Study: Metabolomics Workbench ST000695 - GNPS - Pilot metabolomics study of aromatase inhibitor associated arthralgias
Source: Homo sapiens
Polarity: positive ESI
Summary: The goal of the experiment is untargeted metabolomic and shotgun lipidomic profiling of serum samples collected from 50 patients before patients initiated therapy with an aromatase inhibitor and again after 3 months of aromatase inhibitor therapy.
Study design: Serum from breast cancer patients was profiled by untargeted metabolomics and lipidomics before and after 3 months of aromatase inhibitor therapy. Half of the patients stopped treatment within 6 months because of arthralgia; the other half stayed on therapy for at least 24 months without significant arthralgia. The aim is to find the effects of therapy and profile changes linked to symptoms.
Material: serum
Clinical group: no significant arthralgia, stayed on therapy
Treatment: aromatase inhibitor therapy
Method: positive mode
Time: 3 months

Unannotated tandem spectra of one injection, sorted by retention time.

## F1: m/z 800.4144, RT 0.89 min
mz:
119.0855 281.1387 295.1117 313.1173 369.1820 386.2124 415.2101 432.2386 800.4174
Relative:
11.54 6.98 3.93 16.19 58.59 27.71 100.00 30.54 9.61

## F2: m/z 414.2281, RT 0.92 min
mz:
107.0864 119.0857 129.0546 133.0641 135.0807 199.1101 207.1017 217.1207 247.1328 263.1276 313.1184 369.1798 397.2001 414.2328
Relative:
5.93 82.86 3.74 6.25 18.87 3.59 4.74 3.97 4.79 31.27 7.12 6.13 100.00 57.86

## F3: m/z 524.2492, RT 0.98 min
mz:
331.1308 377.0917 387.1909 395.1037 433.1535 451.1625 507.2248 524.2528
Relative:
12.41 5.26 7.90 21.88 7.03 100.00 8.01 13.07

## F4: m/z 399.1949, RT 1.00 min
mz:
83.0500 119.0850 175.0146 227.0481 235.1504 256.9665 283.1116 287.0669 338.9696 339.2240 343.1308 399.1955
Relative:
3.73 14.61 6.65 11.25 7.21 8.17 4.59 21.47 8.46 5.95 100.00 65.14

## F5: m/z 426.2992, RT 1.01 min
mz:
89.0605 119.0856 133.0846 177.1124 195.1197 259.2236 283.1725 373.2733 391.2857 408.3578 409.2825 409.3153 409.4821 426.2940
Relative:
20.62 3.88 7.30 9.73 6.63 4.77 27.29 6.88 3.91 7.99 4.60 100.00 3.60 17.15

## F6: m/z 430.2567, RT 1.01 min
mz:
105.0726 119.0880 133.0648 251.1279 263.2343 279.1223 385.1981 395.3090 413.1968 430.2582
Relative:
4.69 5.49 100.00 87.16 4.01 13.13 25.59 3.27 17.00 88.28

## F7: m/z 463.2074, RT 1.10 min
mz:
59.0615 195.0323 227.0185 325.0378 342.0164 342.9816 382.3122 430.0685 433.1927 446.1213 463.2060
Relative:
14.28 11.45 4.94 2.96 15.16 25.31 9.62 3.40 13.65 47.33 100.00

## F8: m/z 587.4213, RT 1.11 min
mz:
59.0512 133.0850 147.1015 159.1371 195.0345 197.1935 322.7771 503.3079 509.2875 527.2803 527.2936 527.3280 570.4223 578.9193
Relative:
10.88 15.07 13.20 26.10 39.52 13.76 5.87 14.65 29.48 30.00 100.00 15.00 65.01 7.86

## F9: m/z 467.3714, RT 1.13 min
mz:
279.2220 316.1093 333.2696 353.3174 389.3532 395.3515 403.3711 413.3423 431.3358 431.3488 431.3613 432.3153 449.3607 467.3680
Relative:
10.04 12.82 10.97 13.55 14.23 14.34 12.07 52.54 18.73 48.05 17.47 18.74 100.00 78.61

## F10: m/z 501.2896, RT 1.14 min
mz:
59.0628 118.1061 360.2604 415.2072 440.9648
Relative:
100.00 6.53 34.21 24.48 25.24

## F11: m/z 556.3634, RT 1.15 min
mz:
100.1125 119.0892 133.0848 279.2349 371.2331 371.3038 439.2492 467.3834 485.3893 497.2131 503.4081 521.4180 539.4347 556.3640
Relative:
8.48 6.17 9.24 6.88 7.26 8.17 6.41 6.11 10.38 10.50 36.72 75.83 52.25 100.00

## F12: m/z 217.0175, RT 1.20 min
mz:
98.9763 111.0445 175.9788 199.0985 217.0173
Relative:
37.16 11.07 18.59 3.30 100.00
